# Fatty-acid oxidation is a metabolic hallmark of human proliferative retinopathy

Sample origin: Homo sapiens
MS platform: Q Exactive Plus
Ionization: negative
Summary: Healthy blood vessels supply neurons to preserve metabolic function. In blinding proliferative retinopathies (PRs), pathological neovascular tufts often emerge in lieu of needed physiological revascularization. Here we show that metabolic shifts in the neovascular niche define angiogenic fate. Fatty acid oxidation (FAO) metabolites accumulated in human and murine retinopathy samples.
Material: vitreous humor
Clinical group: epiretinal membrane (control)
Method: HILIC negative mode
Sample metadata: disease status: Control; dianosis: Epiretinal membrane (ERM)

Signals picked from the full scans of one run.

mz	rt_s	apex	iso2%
365.268	186	4.8e5	-
334.050	186	1.2e6	-
416.053	186	9.8e5	-
498.056	186	6.9e5	-
214.082	186	3.8e5	-
76.970	186	2.2e5	-
200.989	186	2.1e5	-
311.223	186	2.3e5	-
201.026	186	2.0e5	-
142.023	187	7.1e5	-
389.031	187	1.1e6	-
140.963	187	6.0e5	-
387.052	187	2.9e5	-
420.265	187	2.0e5	-
359.032	188	9.7e5	-
236.093	188	4.6e5	-
177.047	188	3.3e5	-
220.065	188	2.1e5	-
172.992	188	9.6e5	-
428.023	188	3.8e5	-
195.051	188	3.2e5	-
210.008	188	3.6e5	-
224.057	188	2.9e5	-
447.272	188	2.2e5	-
337.236	189	5.2e5	-
141.028	189	7.4e5	-
537.016	189	1.4e6	-
122.022	190	3.7e5	-
510.025	190	2.8e5	-
485.025	190	2.1e5	-
212.086	190	3.7e5	-
495.006	190	2.4e5	-
213.074	190	3.7e5	-
649.033	190	3.3e5	-
617.350	190	2.5e5	-
475.307	190	2.4e5	-
385.008	190	2.1e5	-
509.022	191	1.8e6	-
701.027	191	5.5e5	-
574.995	191	5.5e5	-
567.029	191	4.0e5	-
82.003	191	3.1e5	-
419.240	191	2.1e5	-
307.028	191	1.2e6	-
441.035	191	8.9e5	-
408.284	191	4.2e5	-
374.014	191	3.8e5	-
739.003	191	3.4e5	-
492.286	191	3.2e5	-
212.067	191	2.9e5	-
70.340	191	2.9e5	-
439.307	191	2.1e5	-
169.018	191	2.8e5	-
278.154	191	2.0e5	-
227.202	191	2.4e5	-
432.265	192	2.4e5	-
346.019	192	4.7e5	-
305.041	192	4.0e5	-
195.051	192	3.8e5	-
537.344	192	3.1e5	-
214.081	192	2.9e5	-
456.017	192	2.8e5	-
271.061	192	2.6e5	-
136.991	192	2.3e5	-
619.023	192	8.5e5	-
94.981	192	5.7e5	-
286.104	192	3.4e5	-
209.074	192	2.6e5	-
277.145	193	5.3e5	-
212.085	193	4.0e5	-
510.025	193	2.7e5	-
173.987	194	3.6e5	-
248.997	194	2.0e5	-
387.000	194	3.0e5	-
553.037	194	5.7e5	-
171.139	194	3.7e5	-
635.043	194	3.7e5	-
310.117	194	2.7e5	-
136.992	194	2.6e5	-
141.124	194	2.3e5	-
592.029	194	2.2e5	-
731.037	194	4.1e5	-
177.047	194	3.1e5	-
435.276	194	3.0e5	-
121.030	194	2.4e5	-
554.372	194	2.4e5	-
204.086	194	2.4e5	-
140.997	194	2.4e5	-
278.148	194	2.1e5	-
493.318	194	2.0e5	-
129.056	195	1.3e6	-
591.026	195	1.2e6	-
141.070	195	5.4e5	-
687.048	195	2.1e5	-
309.113	195	1.1e6	-
492.991	195	5.0e5	-
213.075	195	3.3e5	-
538.020	196	2.7e5	-
110.976	196	2.2e5	-
656.999	196	5.7e5	-
410.988	196	5.0e5	-
212.065	196	4.4e5	-
551.359	196	1.9e5	-
504.996	196	1.8e5	-
203.083	196	1.6e6	-
249.977	196	2.8e5	-
416.270	196	2.2e5	-
83.011	196	1.9e5	-
214.082	197	3.4e5	-
235.112	197	3.3e5	-
119.035	197	2.6e5	-
253.021	197	2.0e5	-
160.911	197	1.7e5	-
211.059	197	1.0e6	-
285.086	197	6.4e5	-
390.255	197	3.1e5	-
82.003	197	2.8e5	-
199.171	197	2.6e5	-
442.271	197	2.2e5	-
304.170	197	1.9e5	-
305.041	197	3.6e5	-
599.381	197	2.4e5	-
205.054	197	2.2e5	-
212.086	197	3.9e5	-
113.024	198	2.3e5	-
246.981	198	1.8e5	-
141.071	198	5.7e5	-
305.009	198	3.5e5	-
171.028	198	2.0e5	-
97.027	199	1.7e5	-
211.065	199	5.9e5	-
165.042	199	5.6e5	-
212.064	199	4.5e5	-
331.000	199	3.4e5	-
212.085	200	3.6e5	-
82.003	200	2.7e5	-
70.340	200	2.2e5	-
620.026	200	2.0e5	-
455.014	200	1.9e6	-
197.043	200	6.9e5	-
141.042	201	2.9e5	-
140.993	201	3.6e5	-
115.040	202	1.3e6	-
286.105	202	3.1e5	-
171.028	202	2.7e5	-
140.998	202	2.7e5	-
339.050	202	2.5e5	-
140.965	202	4.8e5	-
731.037	202	3.5e5	-
178.054	202	2.1e5	-
141.044	202	1.9e5	-
145.062	202	1.8e6	-
82.003	202	2.8e5	-
383.234	202	2.1e5	-
263.107	202	2.1e5	-
442.271	203	2.3e5	-
177.047	203	3.2e5	-
212.067	203	2.8e5	-
475.307	203	1.8e5	-
504.996	203	1.6e5	-
508.318	203	3.4e5	-
413.003	203	3.1e5	-
299.006	203	2.7e5	-
178.088	203	2.2e5	-
717.047	203	2.1e5	-
432.265	203	2.1e5	-
450.295	203	1.9e5	-
174.089	204	2.4e5	-
214.082	205	3.0e5	-
166.018	205	8.5e5	-
256.092	205	2.5e5	-
139.979	205	1.8e5	-
649.033	205	2.9e5	-
223.031	205	3.1e5	-
495.006	205	1.8e5	-
131.083	206	2.5e5	-
220.065	206	1.5e5	-
303.005	206	2.1e5	-
420.265	206	1.9e5	-
214.082	207	2.4e5	-
450.295	207	1.9e5	-
130.088	207	2.9e5	-
635.360	207	2.4e5	-
144.024	207	2.3e5	-
171.139	207	2.3e5	-
116.972	207	2.0e5	-
638.086	207	2.0e5	-
556.082	208	2.6e5	-
659.065	208	2.0e5	-
305.005	208	3.5e5	-
214.079	208	2.9e5	-
617.349	208	2.4e5	-
555.079	209	1.3e6	-
213.049	209	7.7e5	-
310.072	209	4.9e5	-
212.085	209	3.8e5	-
528.066	209	2.6e5	-
125.036	209	1.6e5	-
146.059	209	3.3e5	-
477.119	209	2.5e5	-
385.008	209	2.4e5	-
101.072	209	2.3e5	-
295.052	209	2.0e5	-
128.035	209	1.1e6	-
637.083	209	8.6e5	-
331.050	209	8.3e5	-
495.056	209	4.9e5	-
413.053	210	9.7e5	-
313.113	210	8.2e5	-
167.044	210	7.7e5	-
719.087	210	4.4e5	-
395.117	210	3.6e5	-
377.056	210	3.5e5	-
577.060	210	3.5e5	-
482.302	210	3.2e5	-
554.372	210	2.8e5	-
414.254	210	2.7e5	-
317.021	210	2.2e5	-
439.307	210	2.1e5	-
485.024	210	2.0e5	-
559.124	210	1.9e5	-
249.047	210	8.4e5	-
212.085	210	3.8e5	-
214.082	210	3.1e5	-
459.059	210	2.1e5	-
399.024	210	1.8e5	-
446.064	210	3.7e5	-
109.041	210	3.4e5	-
286.103	210	4.2e5	-
538.346	210	2.1e5	-
416.270	210	2.1e5	-
212.067	211	3.2e5	-
493.318	211	2.7e5	-
158.912	211	2.3e5	-
538.020	211	2.0e5	-
506.301	211	1.9e5	-
364.061	211	5.3e5	-
526.346	211	2.7e5	-
305.009	211	2.7e5	-
154.947	211	2.1e5	-
119.035	211	1.9e5	-
287.098	211	1.6e5	-
282.057	211	5.1e5	-
74.025	211	4.3e5	-
121.030	211	3.1e5	-
223.031	211	2.7e5	-
246.981	211	2.0e5	-
82.003	212	2.5e5	-
73.029	212	2.0e5	-
230.013	212	9.4e5	-
174.059	212	5.0e5	-
129.005	212	2.1e5	-
495.304	212	1.8e5	-
186.039	212	2.0e5	-
83.011	212	1.6e5	-
196.029	212	3.5e5	-
492.286	212	3.5e5	-
461.291	212	1.8e5	-
141.039	213	2.2e5	-
141.036	213	1.6e5	-
136.991	213	2.3e5	-
387.052	213	1.7e5	-
469.289	213	1.6e5	-
112.986	213	3.2e5	-
581.371	213	2.4e5	-
205.054	213	2.3e5	-
223.011	213	1.8e5	-
448.058	214	2.3e5	-
213.074	214	3.3e5	-
554.372	214	2.6e5	-
691.388	214	2.9e5	-
370.017	214	1.6e5	-
185.007	215	3.9e5	-
426.076	215	1.9e5	-
141.007	215	1.1e6	-
344.073	215	3.7e5	-
188.986	215	3.2e5	-
451.307	215	2.0e5	-
509.315	215	1.6e5	-
195.025	215	3.7e5	-
126.003	215	3.5e5	-
366.055	215	2.8e5	-
349.013	215	2.1e5	-
727.364	215	1.9e5	-
206.011	215	8.8e5	-
181.070	215	3.8e5	-
617.349	215	3.3e5	-
140.993	215	3.0e5	-
156.028	215	2.2e5	-
599.382	215	2.2e5	-
141.043	215	2.1e5	-
262.070	216	1.5e6	-
141.000	216	2.6e5	-
103.004	216	1.9e5	-
383.233	216	1.8e5	-
202.049	216	2.6e5	-
467.011	216	1.8e5	-
321.197	216	1.7e5	-
729.361	216	1.6e5	-
212.064	216	4.8e5	-
284.052	216	4.4e5	-
328.985	216	1.8e5	-
381.010	216	1.7e5	-
213.964	216	6.7e5	-
709.353	217	1.9e5	-
431.016	217	1.8e5	-
507.295	217	1.6e5	-
481.318	217	3.1e5	-
510.025	217	2.5e5	-
131.072	217	2.2e5	-
143.991	218	9.1e5	-
94.981	218	7.8e5	-
171.139	218	1.9e5	-
334.144	218	1.7e5	-
210.008	218	1.5e5	-
374.014	218	2.8e5	-
510.296	219	1.8e5	-
199.059	219	1.0e6	-
495.006	219	2.3e5	-
305.041	219	2.2e5	-
211.059	219	2.2e5	-
248.997	219	2.0e5	-
261.128	219	1.7e5	-
592.029	219	1.6e5	-
131.083	220	5.1e5	-
419.114	220	2.8e5	-
250.108	220	2.0e5	-
157.033	220	1.7e5	-
174.108	220	1.7e5	-
213.075	220	3.5e5	-
489.284	220	2.7e5	-
501.117	220	2.1e5	-
175.051	220	2.1e5	-
212.067	221	3.9e5	-
385.008	221	2.5e5	-
739.003	221	2.3e5	-
305.009	221	2.0e5	-
331.000	221	3.8e5	-
337.111	221	3.4e5	-
195.051	221	3.2e5	-
129.005	221	2.0e5	-
661.375	221	1.5e5	-
428.023	221	3.1e5	-
292.011	221	2.8e5	-
599.382	221	2.7e5	-
160.911	221	2.2e5	-
157.012	221	1.6e5	-
485.313	221	1.3e6	-
255.108	221	1.2e6	-
463.307	221	4.9e5	-
225.080	221	4.8e5	-
346.019	221	4.4e5	-
414.254	221	2.6e5	-
76.970	221	2.5e5	-
391.238	221	2.1e5	-
538.346	221	2.0e5	-
123.012	221	2.0e5	-
508.317	222	2.7e5	-
82.003	222	2.4e5	-
212.065	222	4.2e5	-
169.017	222	3.3e5	-
482.302	222	2.6e5	-
182.013	222	1.8e5	-
410.988	222	4.2e5	-
264.016	222	2.0e5	-
178.088	222	1.8e5	-
317.021	223	2.0e5	-
476.339	223	1.8e5	-
305.005	223	2.3e5	-
209.074	223	2.1e5	-
432.265	223	1.8e5	-
347.213	223	1.7e5	-
94.981	223	8.8e5	-
416.270	223	2.4e5	-
643.365	223	1.6e5	-
475.307	224	2.4e5	-
192.070	224	7.0e5	-
101.061	224	2.4e5	-
339.050	224	2.3e5	-
129.019	224	1.5e5	-
133.051	225	6.3e5	-
364.239	225	5.9e5	-
129.056	225	5.4e5	-
195.051	225	3.4e5	-
486.315	225	3.1e5	-
535.328	225	2.1e5	-
442.271	225	2.0e5	-
381.009	225	1.8e5	-
212.065	225	4.1e5	-
223.008	225	2.5e5	-
175.035	225	2.3e5	-
207.059	225	1.5e5	-
124.992	225	1.2e6	-
691.388	225	3.9e5	-
506.302	225	1.9e5	-
450.295	225	1.6e5	-
261.127	225	1.5e5	-
242.176	225	5.6e5	-
413.003	225	3.2e5	-
145.062	225	2.0e5	-
